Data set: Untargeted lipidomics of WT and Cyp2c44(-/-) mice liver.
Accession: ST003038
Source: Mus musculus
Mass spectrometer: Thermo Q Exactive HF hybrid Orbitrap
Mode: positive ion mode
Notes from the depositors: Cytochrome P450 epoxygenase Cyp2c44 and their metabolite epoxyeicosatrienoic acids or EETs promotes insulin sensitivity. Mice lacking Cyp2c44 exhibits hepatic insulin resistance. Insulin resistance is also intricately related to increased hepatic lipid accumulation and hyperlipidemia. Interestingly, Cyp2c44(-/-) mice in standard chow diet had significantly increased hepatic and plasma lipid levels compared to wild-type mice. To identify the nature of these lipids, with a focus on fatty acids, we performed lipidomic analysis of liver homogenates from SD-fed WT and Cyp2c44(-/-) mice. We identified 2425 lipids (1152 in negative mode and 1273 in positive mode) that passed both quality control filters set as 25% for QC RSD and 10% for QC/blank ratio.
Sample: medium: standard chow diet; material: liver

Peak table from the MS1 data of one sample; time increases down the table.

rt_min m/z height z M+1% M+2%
10.57 619.6031 1.6e6 1 42 -
10.59 1064.9386 9.3e6 1 93 -
10.59 988.9278 7.1e6 1 71 26
10.59 1038.9225 3.0e6 1 82 30
10.59 870.7567 1.4e6 1 60 -
10.59 808.8135 1.1e6 - - -
10.61 962.9122 7.7e6 1 68 27
10.61 920.7727 3.5e6 1 63 -
10.61 593.5873 1.7e6 - - -
10.61 946.7869 1.4e6 1 68 -
10.61 932.9052 1.3e6 1 70 -
10.61 1081.9144 1.1e6 - - -
10.61 894.7571 1.0e6 1 56 -
10.61 944.7715 9.3e5 - - -
10.62 541.4612 5.9e6 1 40 -
10.62 896.7721 3.1e6 1 66 -
10.62 906.8882 2.6e6 1 63 -
10.64 1052.9386 4.0e6 1 86 32
10.64 922.7868 3.3e6 - - -
10.64 972.9331 3.2e6 1 76 -
10.64 1261.1697 1.7e6 1 92 -
10.64 335.2733 1.5e6 - - -
10.64 1078.9523 1.0e6 1 94 -
10.66 899.7911 2.4e6 - - -
10.66 880.8723 1.6e6 1 77 -
10.66 862.8604 1.2e6 - - -
10.66 948.8017 1.2e6 1 64 -
10.66 846.7565 1.1e6 - - -
10.67 537.4452 1.8e6 1 50 -
10.67 390.2121 9.1e5 - - -
10.69 793.6873 7.2e6 1 61 17
10.69 420.2590 1.3e6 - - -
10.71 266.7335 1.4e6 2 32 -
10.71 1108.9963 1.3e6 1 70 -
10.71 266.9843 1.1e6 - - -
10.71 266.7428 9.2e5 - - -
10.71 1149.0300 9.0e5 1 81 -
10.73 894.8869 5.0e6 1 57 20
10.75 934.9195 9.8e5 - - -
10.76 1080.9676 6.6e6 1 83 33
10.76 872.7724 6.4e6 1 61 -
10.76 974.9483 2.4e6 1 70 -
10.78 392.2278 2.0e6 1 23 -
10.78 285.2576 1.5e6 1 27 -
10.78 374.2172 1.0e6 - - -
10.78 341.3164 9.5e5 - - -
10.80 1065.9410 3.5e6 - - -
10.80 948.9328 3.2e6 1 70 24
10.80 1090.9525 2.8e6 1 89 -
10.80 406.2434 9.5e5 - - -
10.82 320.2069 1.4e6 - - -
10.82 1038.9230 1.3e6 - - -
10.82 1077.9565 1.3e6 1 78 41
10.84 923.9210 1.1e6 - - -
10.89 1053.9410 1.5e6 - - -
10.91 1399.3106 7.9e6 1 105 61
10.91 1092.9679 6.3e6 1 80 -
10.91 436.2539 1.3e6 - - -
10.96 766.5365 1.2e6 - - -
10.98 790.5387 1.2e6 - - -
11.00 634.5417 1.3e6 - - -
11.02 610.5416 2.1e6 1 41 -
11.02 636.5572 1.4e6 - - -
11.03 448.3499 3.0e6 - - -
11.03 380.2280 1.5e6 - - -
11.03 1468.3757 1.2e6 - - -
11.05 760.5856 6.2e6 1 44 -
11.05 782.5713 5.8e6 1 49 -
11.05 786.6025 5.1e6 - - -
11.05 336.2018 2.5e6 - - -
11.05 904.5931 1.4e6 - - -
11.05 734.5710 1.1e6 1 49 -
11.05 418.2432 1.1e6 - - -
11.05 612.5573 1.0e6 - - -
11.07 806.5712 7.8e6 1 51 24
11.07 764.5242 4.4e6 1 48 -
11.07 810.6024 4.3e6 - - -
11.07 334.1861 3.7e6 1 17 -
11.07 834.6024 3.5e6 1 51 18
11.07 662.5731 1.2e6 - - -
11.07 812.6135 1.0e6 - - -
11.07 292.1755 9.7e5 - - -
11.10 769.5590 1.3e6 1 37 -
11.12 792.5553 2.9e6 1 53 -
11.12 811.6060 2.2e6 - - -
11.12 433.3309 1.2e6 - - -
11.18 768.5556 2.9e6 - - -
11.18 785.5898 9.4e5 - - -
11.20 787.6060 2.4e6 - - -
11.25 461.3622 1.3e6 - - -
11.27 306.1912 1.4e6 - - -
11.29 354.2851 1.4e6 - - -
11.29 278.1599 1.2e6 - - -
11.29 332.2068 1.1e6 - - -
11.31 297.2425 1.2e6 - - -
11.31 248.1494 9.9e5 - - -
11.34 788.6139 1.2e6 - - -
11.34 638.5730 1.0e6 - - -
11.67 322.1862 1.7e6 - - -
11.76 238.0864 1.6e6 - - -
11.98 348.2016 1.5e6 - - -
12.00 214.0895 4.5e6 - - -
12.00 290.1598 2.2e6 - - -
12.02 304.1756 1.9e6 - - -
12.02 364.2330 1.0e6 1 23 -
12.06 376.2330 1.7e6 - - -
12.07 378.2122 4.2e6 - - -
12.07 318.1912 3.5e6 - - -
12.07 362.2173 3.4e6 - - -
12.07 438.2920 1.6e6 - - -
12.07 346.2223 1.2e6 1 17 -
12.07 403.4256 1.2e6 1 30 -
12.07 316.1755 1.1e6 - - -
12.15 355.1156 9.1e5 - - -
12.19 226.9516 4.3e6 - - -
12.19 242.9256 1.3e6 - - -
12.19 362.9264 1.2e6 - - -
12.19 430.9137 1.0e6 - - -
12.19 294.9392 9.4e5 - - -
12.20 467.4683 7.1e6 1 31 -
12.20 465.4526 6.9e6 1 31 -
12.20 273.2286 6.4e6 - - -
12.20 259.2495 4.7e6 1 15 -
12.20 513.4523 3.2e6 1 35 -
12.20 489.4523 2.6e6 1 34 -
12.20 279.2545 2.1e6 - - -
12.20 453.4525 1.2e6 - - -
12.20 439.4369 9.5e5 - - -
12.20 245.2339 9.2e5 - - -
12.22 203.2233 5.4e6 1 12 -
12.26 836.5460 9.7e5 1 52 20
12.75 213.2072 1.5e6 1 13 -
14.41 378.2121 3.1e6 1 19 -
14.41 420.2588 9.6e5 - - -
